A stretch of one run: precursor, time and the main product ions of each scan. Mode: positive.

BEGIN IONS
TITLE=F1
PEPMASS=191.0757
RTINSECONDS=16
191.0741 100
174.9934 9
174.0187 10
162.0460 5
134.0217 18
131.9993 5
124.9230 4
122.9249 42
END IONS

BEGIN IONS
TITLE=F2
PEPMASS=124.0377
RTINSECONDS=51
124.0388 100
121.0321 9
84.9612 16
83.0601 10
END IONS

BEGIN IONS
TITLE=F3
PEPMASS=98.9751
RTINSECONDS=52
98.9747 100
90.9471 7
90.0768 18
END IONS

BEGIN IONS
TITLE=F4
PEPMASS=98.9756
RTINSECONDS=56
99.0434 5
98.9760 100
98.0585 4
97.9695 6
END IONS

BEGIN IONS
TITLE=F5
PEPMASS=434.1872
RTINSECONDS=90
434.1836 100
406.1866 4
392.1707 4
387.0929 4
323.1602 10
257.1986 5
250.1319 4
229.1171 4
170.0977 7
127.0845 5
END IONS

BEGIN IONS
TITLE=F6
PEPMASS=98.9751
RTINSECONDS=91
98.9749 100
96.5114 28
87.0035 59
80.6616 28
END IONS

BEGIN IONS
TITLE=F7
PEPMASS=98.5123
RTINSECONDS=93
96.0091 38
95.9917 40
87.0266 38
87.0053 100
END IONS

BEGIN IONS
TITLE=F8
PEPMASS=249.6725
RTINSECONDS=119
248.1021 25
233.0854 28
231.0747 27
227.1724 51
199.1809 34
185.0686 39
175.1170 44
137.0582 45
120.0796 28
86.0972 100
END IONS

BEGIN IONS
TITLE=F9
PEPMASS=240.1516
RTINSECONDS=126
211.1409 30
209.1667 22
206.1179 24
174.1098 23
156.0773 34
144.0911 29
133.0338 26
116.0719 100
110.0712 72
86.0977 67
END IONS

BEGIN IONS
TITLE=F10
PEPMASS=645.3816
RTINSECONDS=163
645.3747 100
643.3426 28
643.2826 15
642.8630 15
642.3807 15
272.1578 21
254.1519 30
215.1382 30
183.1148 15
171.1100 17
END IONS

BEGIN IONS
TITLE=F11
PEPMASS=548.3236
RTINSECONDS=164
548.3259 100
546.3092 47
545.2717 36
435.2360 33
244.1678 49
227.1740 30
199.1800 32
187.1457 29
173.0917 38
86.0970 42
END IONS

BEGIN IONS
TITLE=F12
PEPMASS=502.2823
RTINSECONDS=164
502.2896 100
500.3069 26
499.7917 30
385.2038 40
215.1350 26
201.0885 26
171.1122 25
129.1006 47
120.0790 30
86.0972 60
END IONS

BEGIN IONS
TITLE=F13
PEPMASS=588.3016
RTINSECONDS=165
586.7676 51
586.3184 51
585.3209 54
585.2533 61
244.0949 57
229.1524 100
178.0695 91
129.1040 53
120.0798 42
86.0965 46
END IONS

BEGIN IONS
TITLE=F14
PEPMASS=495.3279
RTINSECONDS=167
495.3270 100
493.2729 12
492.7853 13
252.1542 12
251.1485 37
223.1538 68
178.1344 20
136.0753 20
110.0727 27
86.0975 23
END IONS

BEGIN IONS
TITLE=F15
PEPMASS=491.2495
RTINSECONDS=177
491.2493 100
489.2097 50
344.1786 37
263.1404 51
235.1433 34
229.1525 47
145.0595 36
136.0730 44
120.0790 44
86.0968 58
END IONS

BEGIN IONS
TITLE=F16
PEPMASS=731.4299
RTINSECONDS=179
731.4268 100
729.4018 23
729.3597 20
501.2654 14
465.2434 13
384.1905 18
240.1357 17
231.1676 22
201.1205 18
173.1254 20
END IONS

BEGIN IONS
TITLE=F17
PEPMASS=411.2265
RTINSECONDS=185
411.2260 79
409.2284 15
275.1442 15
274.1410 91
182.1145 8
181.1030 18
180.1015 100
168.1009 21
138.0898 56
120.0817 11
END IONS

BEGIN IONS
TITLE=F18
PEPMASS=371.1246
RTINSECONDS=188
292.1715 12
291.1685 46
273.1653 5
228.0287 6
227.1367 6
167.0862 8
166.0857 100
148.0748 35
120.0822 8
86.0975 5
END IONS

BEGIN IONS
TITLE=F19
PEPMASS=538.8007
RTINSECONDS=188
536.7934 23
433.2215 83
432.7210 100
270.1848 17
213.1588 41
213.1197 19
185.1631 28
180.0970 21
136.0753 41
116.0712 24
END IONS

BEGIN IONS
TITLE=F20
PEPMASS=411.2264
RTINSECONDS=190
411.2268 60
409.2159 5
409.1498 4
305.1873 17
274.1422 20
181.1021 9
180.1004 100
138.0893 14
120.0786 5
86.0949 6
END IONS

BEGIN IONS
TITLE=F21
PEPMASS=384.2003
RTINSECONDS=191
384.2007 47
382.1634 13
301.1685 13
261.1220 13
260.1259 100
219.1105 15
213.1214 24
191.1174 32
173.1274 16
131.1168 22
END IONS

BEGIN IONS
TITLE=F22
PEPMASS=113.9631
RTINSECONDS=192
113.9623 100
108.9595 30
90.9472 29
END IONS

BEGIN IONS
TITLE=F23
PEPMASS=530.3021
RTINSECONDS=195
530.2974 100
527.7433 22
527.3068 26
411.2257 24
383.2386 30
284.1908 20
171.1101 26
155.0814 20
130.0652 31
86.0975 38
END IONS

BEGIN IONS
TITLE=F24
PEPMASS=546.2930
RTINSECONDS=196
546.2900 100
544.3306 17
428.2270 9
303.1989 9
302.1960 64
284.1859 13
192.0869 9
174.0760 12
120.0789 8
86.0960 8
END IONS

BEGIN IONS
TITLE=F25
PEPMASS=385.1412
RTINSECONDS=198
304.1712 12
303.1675 76
273.1209 3
181.1048 6
180.1003 100
124.0752 11
116.0703 4
END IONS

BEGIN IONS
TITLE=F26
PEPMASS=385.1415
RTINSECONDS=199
383.2038 5
304.1721 25
303.1679 100
260.0550 4
181.1043 9
180.1014 79
124.0753 13
120.0786 4
86.0966 3
END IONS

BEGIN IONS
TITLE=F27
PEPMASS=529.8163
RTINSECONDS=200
529.8161 100
527.2723 36
302.1455 47
229.1519 50
227.1728 92
199.1778 41
155.0814 42
129.1037 62
120.0763 45
86.0969 92
END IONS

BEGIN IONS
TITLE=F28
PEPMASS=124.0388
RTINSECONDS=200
124.0383 100
113.9697 6
END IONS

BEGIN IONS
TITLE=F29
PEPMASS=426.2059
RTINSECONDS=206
426.2015 7
424.2375 4
424.1836 10
306.1891 9
305.1848 70
181.1039 12
180.1011 100
116.0701 3
86.0963 4
END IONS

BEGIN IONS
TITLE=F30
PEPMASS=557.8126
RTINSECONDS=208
557.8124 100
554.9628 28
385.1416 30
243.1389 24
229.1568 38
227.1017 27
201.1262 31
183.1482 26
120.0807 30
86.0969 46
END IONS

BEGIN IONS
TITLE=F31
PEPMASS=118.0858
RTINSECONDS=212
118.0852 100
85.4674 6
END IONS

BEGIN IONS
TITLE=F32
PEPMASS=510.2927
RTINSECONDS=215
510.2947 100
406.2347 57
405.7271 69
267.1160 51
229.1552 33
213.1572 34
213.1227 44
185.1630 43
149.0632 30
120.0797 74
END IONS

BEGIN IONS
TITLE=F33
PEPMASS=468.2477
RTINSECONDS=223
468.2481 100
353.2398 7
345.1771 11
344.1704 81
343.1645 19
285.1592 17
271.1404 7
225.1361 6
211.1249 7
86.0974 6
END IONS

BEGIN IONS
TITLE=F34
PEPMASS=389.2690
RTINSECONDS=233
389.2666 100
387.2501 10
387.1755 13
372.2570 18
371.2558 48
369.1755 8
353.2417 27
351.2113 9
252.1795 8
175.1070 8
END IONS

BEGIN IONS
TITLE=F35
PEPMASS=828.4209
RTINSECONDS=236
828.4194 100
825.9332 29
825.3875 22
649.9563 21
626.0903 19
601.2996 47
511.2815 20
325.1898 33
286.0616 19
200.1395 38
END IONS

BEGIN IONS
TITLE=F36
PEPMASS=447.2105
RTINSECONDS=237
447.2079 78
445.2615 46
445.2133 36
433.3326 17
323.1382 26
322.1273 100
301.0939 18
281.1827 17
186.0870 35
161.0948 18
END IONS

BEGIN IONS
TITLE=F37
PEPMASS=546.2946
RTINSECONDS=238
546.2922 100
544.3213 12
526.9919 21
337.1825 12
302.1989 25
302.1583 12
219.1380 12
192.0979 12
150.0567 18
86.0958 19
END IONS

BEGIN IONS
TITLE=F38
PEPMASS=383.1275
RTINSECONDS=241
383.1317 12
381.1824 8
366.2068 8
365.2301 10
363.2053 8
303.1649 7
302.1520 14
301.1537 100
247.0823 7
242.1422 6
END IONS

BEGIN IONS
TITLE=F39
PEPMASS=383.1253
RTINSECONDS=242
383.1293 37
381.1953 17
363.2071 24
302.1651 23
301.1562 100
273.1613 21
269.1806 22
210.1120 18
188.1178 17
121.0968 17
END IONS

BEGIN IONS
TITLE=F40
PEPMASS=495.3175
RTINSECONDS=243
493.2656 6
433.1523 4
333.1392 5
312.1973 11
283.2032 4
214.1231 13
213.1216 100
184.1303 5
184.0743 12
169.1329 5
END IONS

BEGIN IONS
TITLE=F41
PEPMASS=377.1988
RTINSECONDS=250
375.2114 26
368.2520 18
311.2044 21
295.2263 60
278.2179 33
277.2173 100
227.1272 30
209.1188 33
151.1113 40
99.0784 20
END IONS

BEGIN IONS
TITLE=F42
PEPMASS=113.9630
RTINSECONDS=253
113.9635 100
108.9584 8
100.9439 10
100.0140 16
90.9479 20
END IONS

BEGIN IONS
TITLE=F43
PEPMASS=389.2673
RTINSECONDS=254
389.2712 56
387.2472 23
372.2620 24
371.2563 100
369.2386 11
354.2513 14
353.2484 32
351.2258 10
335.2345 14
197.1320 9
END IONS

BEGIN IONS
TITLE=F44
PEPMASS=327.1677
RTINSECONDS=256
327.1716 100
325.2098 9
289.1702 8
289.1239 8
273.1837 7
220.0665 8
202.0834 34
179.0353 9
127.0510 10
101.0593 9
END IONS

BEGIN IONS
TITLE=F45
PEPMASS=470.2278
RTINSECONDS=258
470.2276 72
468.2645 12
467.2566 14
451.2278 11
375.1967 9
371.2576 12
346.1447 24
345.1452 100
335.0177 9
213.0942 12
END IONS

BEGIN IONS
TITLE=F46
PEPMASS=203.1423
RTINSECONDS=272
203.1402 100
191.0891 8
191.0665 8
175.1091 9
172.1305 6
161.0504 5
155.0806 10
130.0747 10
129.0652 6
128.0620 6
END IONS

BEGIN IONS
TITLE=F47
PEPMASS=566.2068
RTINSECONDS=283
563.3506 8
545.1922 10
544.2106 11
543.1925 100
525.1876 13
446.2216 14
445.2284 36
428.2165 14
427.2123 20
409.2006 9
END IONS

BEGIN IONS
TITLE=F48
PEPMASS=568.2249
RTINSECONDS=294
547.2109 13
546.2085 17
545.2075 100
527.1939 69
487.3027 18
447.2357 23
429.2310 30
412.2217 16
411.2219 25
393.2052 23
END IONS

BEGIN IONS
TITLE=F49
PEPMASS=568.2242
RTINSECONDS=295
565.3067 20
546.2083 24
545.2120 75
527.2029 100
487.3032 41
471.2938 20
447.2437 58
429.2328 41
411.2183 46
393.2097 21
END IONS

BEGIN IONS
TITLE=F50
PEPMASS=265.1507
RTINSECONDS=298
263.1494 51
254.1468 46
249.0798 18
240.1124 29
231.1163 19
230.0853 18
224.1252 100
218.9945 19
212.1040 18
156.0931 18
END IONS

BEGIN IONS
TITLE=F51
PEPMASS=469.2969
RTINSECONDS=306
465.2512 90
457.7853 49
447.2464 100
446.7770 38
431.2707 42
429.2299 70
419.2630 61
410.7588 47
410.2558 67
355.2638 83
END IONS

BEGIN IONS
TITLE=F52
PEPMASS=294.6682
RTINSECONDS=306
261.2255 44
242.0985 42
236.1584 53
235.1088 44
223.1061 100
214.1055 56
191.0896 60
179.1561 49
145.1011 92
113.9641 88
END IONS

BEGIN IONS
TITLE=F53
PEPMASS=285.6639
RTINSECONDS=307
274.1563 36
272.1548 34
263.1465 29
260.1465 51
254.1484 36
251.1417 63
242.1344 41
233.1305 38
224.1241 100
215.1181 29
END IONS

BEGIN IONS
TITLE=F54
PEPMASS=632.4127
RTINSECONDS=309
632.4128 100
466.2574 20
465.2544 50
447.2369 53
429.2342 26
411.2153 17
374.2715 17
373.2740 63
355.2637 95
159.1155 21
END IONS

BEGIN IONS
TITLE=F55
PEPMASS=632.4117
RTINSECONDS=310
632.4203 79
481.2441 34
465.2500 39
463.2348 29
447.2381 48
445.2197 37
427.2133 28
373.2699 100
356.2633 35
355.2641 90
END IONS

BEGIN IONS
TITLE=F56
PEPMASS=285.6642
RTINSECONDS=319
274.1552 30
272.1543 39
263.1493 61
260.1461 15
254.1467 49
242.1349 30
233.1302 59
224.1228 100
215.1202 28
206.1133 18
END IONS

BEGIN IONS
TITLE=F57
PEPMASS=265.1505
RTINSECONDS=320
263.1469 31
254.1338 34
242.1340 41
241.1249 27
233.2972 29
233.1286 55
224.1219 100
215.1164 28
171.0289 24
81.0718 24
END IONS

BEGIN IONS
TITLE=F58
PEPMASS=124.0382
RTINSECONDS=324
124.0382 100
80.0497 4
END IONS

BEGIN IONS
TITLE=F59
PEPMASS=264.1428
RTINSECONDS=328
253.1379 28
245.1345 13
242.1368 24
241.1273 100
233.1265 16
232.1223 68
224.1274 14
223.1148 17
214.1111 25
205.1061 34
END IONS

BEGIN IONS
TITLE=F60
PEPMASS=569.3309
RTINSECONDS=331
567.3226 19
566.2757 13
533.3065 14
451.2800 18
411.2818 14
373.2676 34
356.2600 31
355.2666 100
273.1838 14
213.1595 16
END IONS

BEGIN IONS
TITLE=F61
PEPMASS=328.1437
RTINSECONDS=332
328.1404 88
326.2214 14
315.1379 15
298.1302 100
275.1230 19
268.1213 74
245.1162 33
208.1017 38
195.0936 13
166.0885 14
END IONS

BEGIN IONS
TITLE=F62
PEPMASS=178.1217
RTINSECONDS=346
178.1194 100
166.0288 10
159.9673 6
128.9560 5
119.0874 6
119.0437 11
END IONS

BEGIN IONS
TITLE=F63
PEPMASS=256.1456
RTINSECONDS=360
254.1442 71
253.1569 75
232.1416 66
225.1354 97
224.1273 66
216.1243 100
206.1112 65
187.0921 71
160.0855 85
135.1186 97
END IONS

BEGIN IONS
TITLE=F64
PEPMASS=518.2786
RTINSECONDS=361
496.2682 15
495.2634 100
468.2645 17
467.2697 22
449.2475 34
432.2482 13
431.2459 27
414.2388 16
413.2349 32
395.2281 10
END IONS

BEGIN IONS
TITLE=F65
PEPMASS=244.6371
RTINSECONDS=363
241.1257 100
233.1522 21
233.1260 45
232.1202 59
206.1123 16
197.0839 17
193.0594 17
154.0633 16
147.1155 23
130.0262 16
END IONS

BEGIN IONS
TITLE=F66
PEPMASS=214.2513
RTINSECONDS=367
214.2499 100
187.0018 18
184.9884 9
172.9547 17
170.0152 8
168.0911 12
143.9946 16
132.9589 9
131.9316 10
124.0375 19
END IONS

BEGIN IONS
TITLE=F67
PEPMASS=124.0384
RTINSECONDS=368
124.0391 100
90.0152 5
END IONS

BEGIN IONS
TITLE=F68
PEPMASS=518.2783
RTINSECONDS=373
496.2665 11
495.2611 100
468.2703 12
467.2664 31
449.2546 44
432.2509 13
431.2491 62
414.2373 18
413.2340 58
395.2218 15
END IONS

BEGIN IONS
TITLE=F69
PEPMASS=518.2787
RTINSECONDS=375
496.2690 15
495.2605 100
468.2680 14
467.2660 32
450.2594 15
449.2555 32
432.2479 15
431.2465 46
413.2348 35
395.2249 16
END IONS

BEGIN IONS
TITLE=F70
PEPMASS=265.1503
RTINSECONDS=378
245.1423 83
244.1169 100
236.1340 44
233.1318 71
216.0788 47
215.1188 42
179.9956 44
153.1227 47
145.0992 45
113.9615 69
END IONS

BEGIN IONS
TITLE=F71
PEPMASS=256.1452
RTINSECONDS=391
245.1499 28
242.1362 16
236.1362 17
235.0844 13
233.1283 100
224.1276 55
214.9939 17
206.1109 23
177.1100 12
177.0883 16
END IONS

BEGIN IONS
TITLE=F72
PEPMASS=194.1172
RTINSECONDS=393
194.1148 100
177.0043 6
175.1057 4
170.9886 10
168.9453 5
164.9834 6
135.0435 33
130.9992 7
112.9848 5
END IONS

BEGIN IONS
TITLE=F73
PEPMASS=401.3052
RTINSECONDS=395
401.3074 100
384.2979 21
383.2950 84
355.2644 33
337.2512 21
199.1485 32
187.1496 20
171.1139 19
161.1311 27
129.0897 25
END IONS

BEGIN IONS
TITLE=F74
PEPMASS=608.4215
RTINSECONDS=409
608.4207 100
467.2632 16
450.2628 14
449.2575 37
447.2415 35
431.2471 25
413.2365 16
395.2266 16
358.2828 33
357.2781 89
END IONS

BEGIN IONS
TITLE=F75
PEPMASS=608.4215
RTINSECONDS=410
608.4179 87
599.4177 21
467.2680 21
449.2535 22
448.2504 21
431.2413 40
413.2350 23
358.2766 57
357.2764 100
351.1848 25
END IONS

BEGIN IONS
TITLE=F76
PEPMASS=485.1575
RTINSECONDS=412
483.3437 22
447.2997 20
437.2645 21
391.1282 29
379.1159 47
313.2793 29
299.2607 100
285.0759 37
271.0628 24
165.0201 32
END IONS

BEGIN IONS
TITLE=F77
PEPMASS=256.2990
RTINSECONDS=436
256.2973 100
237.2247 17
224.0196 11
221.1678 11
220.2079 18
219.2127 12
218.0746 13
216.9580 17
150.9626 11
85.1020 10
END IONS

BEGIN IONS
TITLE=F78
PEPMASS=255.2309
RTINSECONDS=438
255.2281 100
223.1224 66
219.2019 66
195.1760 71
188.0895 68
155.9635 68
155.1405 78
111.1217 68
109.1012 71
97.1006 88
END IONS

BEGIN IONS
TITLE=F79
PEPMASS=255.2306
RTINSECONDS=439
237.2132 78
220.0255 100
211.1138 69
209.1952 100
207.0103 72
193.0682 89
175.0099 67
172.0834 81
149.0123 86
85.0701 92
END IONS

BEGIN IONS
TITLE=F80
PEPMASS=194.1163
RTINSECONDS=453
194.1187 100
172.9749 6
154.9682 5
139.1144 6
135.0443 26
132.9611 7
130.9735 6
122.0621 8
107.9028 4
END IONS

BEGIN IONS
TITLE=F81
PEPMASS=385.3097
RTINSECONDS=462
385.3143 100
383.2190 31
383.1781 24
203.1732 26
163.1478 23
161.1299 30
135.1170 22
126.0181 22
109.1034 30
81.0695 24
END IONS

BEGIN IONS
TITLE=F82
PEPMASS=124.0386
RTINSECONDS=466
124.0373 100
113.5189 5
END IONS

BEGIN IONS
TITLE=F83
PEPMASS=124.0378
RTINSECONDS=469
124.0384 100
78.0328 7
END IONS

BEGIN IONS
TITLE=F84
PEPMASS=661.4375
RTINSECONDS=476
661.4346 40
643.4119 4
548.3568 3
389.1796 10
258.0891 7
253.1461 4
230.1532 14
229.1524 100
224.1087 3
183.1476 4
END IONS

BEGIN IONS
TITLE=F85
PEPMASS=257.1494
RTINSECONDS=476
257.1527 100
238.2266 10
232.1225 9
227.1045 12
207.2613 14
206.8790 11
186.1132 10
174.9003 10
149.0087 12
140.9206 12
END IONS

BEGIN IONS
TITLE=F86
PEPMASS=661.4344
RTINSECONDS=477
661.4399 42
659.4162 7
658.4340 5
646.3324 5
389.1888 14
306.0293 5
230.1546 8
229.1516 100
165.1390 5
122.0257 5
END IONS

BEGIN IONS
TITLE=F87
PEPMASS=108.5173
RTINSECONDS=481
106.0156 50
105.0137 22
99.9402 16
96.0096 29
87.0041 100
78.0030 37
END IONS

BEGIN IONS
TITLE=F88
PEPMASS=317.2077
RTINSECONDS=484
317.2108 100
315.1527 10
286.1765 8
259.0922 10
252.1724 8
242.0927 8
236.8539 9
234.8987 10
212.1507 8
188.0987 8
END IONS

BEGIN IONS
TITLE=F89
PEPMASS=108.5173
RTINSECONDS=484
105.0344 31
101.1134 29
99.0034 24
98.0165 36
96.0083 100
87.0051 66
86.0027 24
77.9953 23
END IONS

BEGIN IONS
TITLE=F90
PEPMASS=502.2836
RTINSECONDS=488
499.3335 10
480.2699 13
479.2651 37
452.2736 41
451.2716 100
434.2642 23
433.2645 71
416.2500 9
415.2528 37
397.2379 23
END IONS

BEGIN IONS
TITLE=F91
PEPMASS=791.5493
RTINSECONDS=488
791.5523 100
452.2724 19
452.2308 5
451.2710 61
434.2625 15
433.2617 47
415.2512 27
398.2331 6
397.2437 14
359.2873 6
END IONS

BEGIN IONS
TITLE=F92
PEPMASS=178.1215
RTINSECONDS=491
178.1238 100
163.0372 9
157.0740 12
153.9357 11
149.0131 6
144.9772 13
135.9263 12
119.0526 11
119.0364 15
92.0563 12
END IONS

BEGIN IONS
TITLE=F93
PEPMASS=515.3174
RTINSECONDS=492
515.3199 100
513.3622 4
462.9493 3
381.8874 3
313.1970 7
286.2608 4
281.3053 4
253.1107 3
200.1444 3
183.1666 3
END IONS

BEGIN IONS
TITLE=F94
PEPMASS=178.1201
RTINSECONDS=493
178.1201 100
173.9733 12
155.9352 7
149.0151 6
134.0068 9
119.0451 20
END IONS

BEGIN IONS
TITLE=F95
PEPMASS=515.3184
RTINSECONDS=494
515.3205 100
513.3210 8
512.3825 7
512.3447 6
508.3507 7
505.7838 8
460.8431 6
457.2902 6
431.2163 6
340.2951 13
END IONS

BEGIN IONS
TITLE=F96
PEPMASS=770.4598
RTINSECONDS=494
770.4641 100
754.4542 29
753.4693 34
752.4561 68
677.4269 28
624.4191 35
623.4158 49
520.3826 31
477.3420 26
145.0615 46
END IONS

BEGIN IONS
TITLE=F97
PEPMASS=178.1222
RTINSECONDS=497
178.1196 100
175.1064 14
160.0347 8
159.9403 8
131.0001 8
128.9287 5
119.0475 17
END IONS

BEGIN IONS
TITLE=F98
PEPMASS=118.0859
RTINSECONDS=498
118.0868 100
94.9452 11
END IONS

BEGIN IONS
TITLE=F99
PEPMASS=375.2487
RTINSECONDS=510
375.2532 100
358.3038 13
356.2643 10
355.7331 10
353.2133 12
339.2171 27
225.1057 10
206.1981 11
171.1130 10
140.1147 13
END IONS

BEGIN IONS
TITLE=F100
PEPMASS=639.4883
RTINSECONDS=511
639.4865 100
636.3849 12
481.3501 9
376.2516 10
375.2414 60
358.2313 30
357.2318 78
340.2219 24
339.2191 96
321.2069 19
END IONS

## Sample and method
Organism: Mus musculus
MS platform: maXis
Study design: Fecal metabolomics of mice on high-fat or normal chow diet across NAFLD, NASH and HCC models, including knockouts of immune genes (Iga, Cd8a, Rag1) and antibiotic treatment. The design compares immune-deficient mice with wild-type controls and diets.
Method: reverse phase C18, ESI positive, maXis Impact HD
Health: obese only
Antibiotics: none
Strain: C57Bl/6
Extract: ethanol-water (9:1)
Genotype: wild type
Time: 6 months
Material: feces
Treatment: high-fat diet
Title: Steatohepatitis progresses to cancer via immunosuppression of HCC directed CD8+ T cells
